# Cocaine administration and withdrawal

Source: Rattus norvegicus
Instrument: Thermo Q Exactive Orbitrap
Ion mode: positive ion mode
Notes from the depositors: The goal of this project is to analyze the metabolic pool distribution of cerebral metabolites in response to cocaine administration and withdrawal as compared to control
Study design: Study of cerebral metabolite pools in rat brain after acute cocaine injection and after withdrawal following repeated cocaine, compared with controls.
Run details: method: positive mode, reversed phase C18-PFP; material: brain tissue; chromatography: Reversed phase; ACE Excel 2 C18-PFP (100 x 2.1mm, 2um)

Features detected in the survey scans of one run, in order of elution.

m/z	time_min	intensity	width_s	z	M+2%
687.5	5.64	3.0e4	3	-	-
162.1	5.64	3.0e4	22	-	-
590.5	5.64	2.8e4	5	-	-
738.1	5.64	2.8e4	4	-	-
703.5	5.64	2.7e4	10	-	-
289.1	5.64	2.7e4	5	-	-
662.5	5.64	2.6e4	5	-	-
322.2	5.65	9.0e4	3	1	-
327.3	5.65	6.0e4	3	-	-
305.3	5.65	4.1e4	4	-	-
683.2	5.65	3.2e4	4	-	-
361.2	5.65	4.2e4	3	-	-
902.8	5.65	3.3e4	7	-	-
243.0	5.66	2.8e4	14	-	-
234.1	5.67	3.6e4	3	-	-
734.5	5.68	1.0e5	2	1	23
335.3	5.68	3.9e4	4	-	-
689.2	5.68	3.5e4	4	-	-
288.3	5.68	3.3e4	6	-	-
618.7	5.68	3.3e4	3	-	-
357.2	5.68	7.9e4	2	1	-
845.8	5.68	5.5e4	3	-	-
735.2	5.68	5.0e4	6	-	-
339.3	5.68	4.8e4	3	-	-
605.4	5.68	3.8e4	3	-	-
895.9	5.68	3.6e4	2	-	-
614.8	5.68	3.4e4	2	-	-
717.4	5.68	3.3e4	12	-	-
907.0	5.68	2.8e4	5	-	-
758.4	5.68	2.6e4	12	-	-
337.3	5.69	1.1e5	3	1	-
897.5	5.69	7.2e4	19	-	-
616.7	5.69	5.7e4	2	1	-
615.7	5.69	5.2e4	3	-	-
303.3	5.69	3.8e4	3	-	-
298.2	5.69	3.7e4	5	-	-
366.4	5.69	3.7e4	4	-	-
548.1	5.69	3.4e4	4	-	-
589.5	5.69	3.0e4	4	-	-
970.5	5.69	2.6e4	6	-	-
331.3	5.70	4.9e4	3	-	-
665.3	5.70	3.7e4	3	-	-
737.8	5.72	8.2e4	4	-	-
361.2	5.72	4.8e4	4	-	-
368.7	5.72	4.6e4	10	-	-
380.7	5.73	1.1e5	3	-	-
721.2	5.73	8.8e4	3	1	-
383.4	5.73	3.1e4	4	-	-
196.1	5.73	4.6e4	9	-	-
288.8	5.73	4.5e4	6	-	-
308.3	5.73	4.3e4	4	-	-
204.2	5.73	3.4e4	7	-	-
720.6	5.73	3.1e4	4	-	-
440.2	5.73	3.0e4	3	-	-
192.3	5.74	3.5e4	20	-	-
898.5	5.74	3.3e4	18	-	-
171.2	5.74	3.3e4	7	-	-
780.4	5.74	2.8e4	8	-	-
314.2	5.75	3.4e4	5	-	-
329.4	5.75	3.1e4	4	-	-
180.2	5.76	1.0e5	6	-	-
300.3	5.76	7.4e4	4	-	-
315.2	5.76	6.7e4	3	-	-
282.9	5.76	4.3e4	5	-	-
288.2	5.76	3.6e4	3	-	-
301.3	5.76	3.4e4	3	-	-
759.5	5.76	2.9e4	12	-	-
262.9	5.76	2.8e4	6	-	-
332.1	5.78	5.9e4	3	1	-
282.3	5.78	3.3e4	10	-	-
375.1	5.80	5.6e4	3	-	-
598.6	5.80	4.3e4	3	-	-
466.6	5.80	3.1e4	3	-	-
379.1	5.80	2.6e4	6	-	-
632.3	5.81	4.9e4	4	1	-
631.6	5.81	2.9e4	4	-	-
689.6	5.82	7.3e4	9	-	-
815.7	5.82	5.3e4	3	1	22
416.7	5.82	4.8e4	3	-	-
408.4	5.82	3.7e4	4	-	-
284.4	5.82	2.9e4	4	-	-
879.6	5.82	2.6e4	10	1	-
582.2	5.83	3.2e4	6	-	-
397.3	5.83	3.0e4	4	-	-
896.5	5.83	1.1e5	20	-	-
643.2	5.83	4.8e4	6	1	-
871.8	5.83	4.7e4	9	-	-
695.6	5.83	4.1e4	6	-	-
665.0	5.83	3.5e4	5	-	-
688.1	5.83	2.8e4	5	-	-
665.5	5.84	8.8e4	5	-	-
621.3	5.84	8.8e4	3	1	-
368.7	5.84	6.2e4	5	-	-
645.5	5.84	5.1e4	5	-	-
877.7	5.84	4.7e4	5	1	-
845.8	5.84	3.4e4	6	-	-
400.7	5.84	2.9e4	6	-	-
413.4	5.85	1.0e5	3	-	-
615.6	5.85	6.5e4	4	1	-
851.7	5.85	6.5e4	5	-	-
623.3	5.85	5.7e4	2	1	-
620.5	5.85	4.3e4	3	-	-
901.7	5.85	3.9e4	5	-	-
922.5	5.85	3.7e4	5	1	-
905.3	5.85	3.6e4	4	-	-
449.6	5.85	3.6e4	12	-	-
619.4	5.85	3.5e4	3	-	-
607.5	5.85	3.4e4	9	-	-
407.5	5.85	3.4e4	5	-	-
592.4	5.85	3.4e4	17	-	-
647.5	5.85	3.1e4	4	-	-
401.3	5.85	3.0e4	6	-	-
491.4	5.85	3.0e4	3	-	-
829.4	5.85	3.0e4	6	-	-
782.6	5.85	2.9e4	5	-	-
682.4	5.85	2.9e4	5	1	-
903.7	5.85	2.7e4	8	1	-
399.2	5.85	2.7e4	4	-	-
703.6	5.85	2.7e4	4	-	-
608.4	5.85	1.1e5	27	-	-
167.1	5.85	1.1e5	22	-	-
393.4	5.85	8.1e4	3	1	-
373.0	5.85	6.2e4	3	-	-
972.3	5.85	5.7e4	2	1	-
387.4	5.85	4.5e4	5	-	-
603.3	5.85	3.8e4	4	-	-
881.8	5.85	3.7e4	4	-	-
737.7	5.85	3.6e4	3	-	-
733.8	5.85	3.4e4	2	-	-
613.8	5.85	3.1e4	7	-	-
367.3	5.85	3.0e4	4	-	-
604.4	5.85	3.0e4	8	-	-
732.7	5.85	2.8e4	3	-	-
681.7	5.85	2.6e4	6	-	-
384.3	5.85	2.6e4	10	-	-
518.4	5.85	2.6e4	3	-	-
609.5	5.86	1.0e5	18	-	-
390.4	5.86	5.0e4	3	-	-
659.6	5.86	4.3e4	6	-	-
429.6	5.86	2.7e4	2	-	-
493.4	5.86	2.6e4	8	-	-
689.2	5.90	3.1e4	3	-	-
282.6	5.92	3.6e4	2	-	-
195.2	5.92	3.0e4	16	-	-
453.4	5.92	9.4e4	4	-	-
882.4	5.92	5.3e4	3	1	-
421.7	5.92	2.7e4	3	-	-
413.9	5.93	5.8e4	2	-	-
612.3	5.93	5.3e4	2	-	-
510.3	5.93	4.6e4	5	-	-
511.2	5.93	4.4e4	3	-	-
494.4	5.93	4.2e4	4	-	-
429.7	5.93	2.7e4	2	-	-
185.1	5.94	1.0e5	5	-	-
265.0	5.94	8.7e4	4	-	-
459.2	5.94	6.5e4	3	1	-
800.3	5.94	5.7e4	2	-	-
795.6	5.94	5.4e4	3	1	-
888.6	5.94	4.2e4	3	-	-
881.8	5.94	3.5e4	2	-	-
818.7	5.95	8.2e4	4	-	-
153.2	5.95	7.3e4	3	-	-
799.3	5.95	4.6e4	3	-	-
728.4	5.95	4.5e4	4	1	-
892.3	5.95	3.2e4	6	1	-
876.8	5.95	2.8e4	3	-	-
885.6	5.95	2.8e4	3	-	-
864.4	5.95	2.8e4	3	1	-
853.2	5.95	2.6e4	4	-	-
438.5	5.95	7.5e4	4	-	-
439.9	5.95	6.0e4	5	-	-
891.0	5.95	5.6e4	3	-	-
681.3	5.95	5.2e4	3	-	-
795.2	5.95	4.2e4	4	1	-
987.8	5.95	4.0e4	2	-	-
440.4	5.95	3.4e4	8	-	-
893.0	5.95	3.4e4	2	1	-
929.7	5.95	3.1e4	3	-	-
409.2	5.96	8.0e4	5	-	-
820.0	5.96	6.1e4	4	-	-
485.0	5.96	4.6e4	8	-	-
484.2	5.96	4.0e4	3	-	-
825.6	5.97	6.4e4	4	-	-
527.7	5.97	6.0e4	2	-	-
827.6	5.97	5.0e4	4	1	-
513.1	5.97	4.0e4	2	-	-
408.2	5.97	3.7e4	5	-	-
728.0	5.97	3.3e4	2	-	-
946.3	5.97	2.9e4	3	-	-
695.7	5.97	2.7e4	10	-	-
624.3	5.97	1.2e5	2	-	-
528.5	5.97	6.9e4	4	1	-
427.2	5.97	5.5e4	3	-	-
497.0	5.97	5.3e4	4	1	-
531.0	5.97	2.6e4	5	-	-
505.2	5.98	9.8e4	2	1	-
507.3	5.98	8.1e4	3	1	20
426.2	5.98	7.5e4	4	-	-
428.4	5.98	4.0e4	5	-	-
530.2	5.98	3.0e4	6	-	-
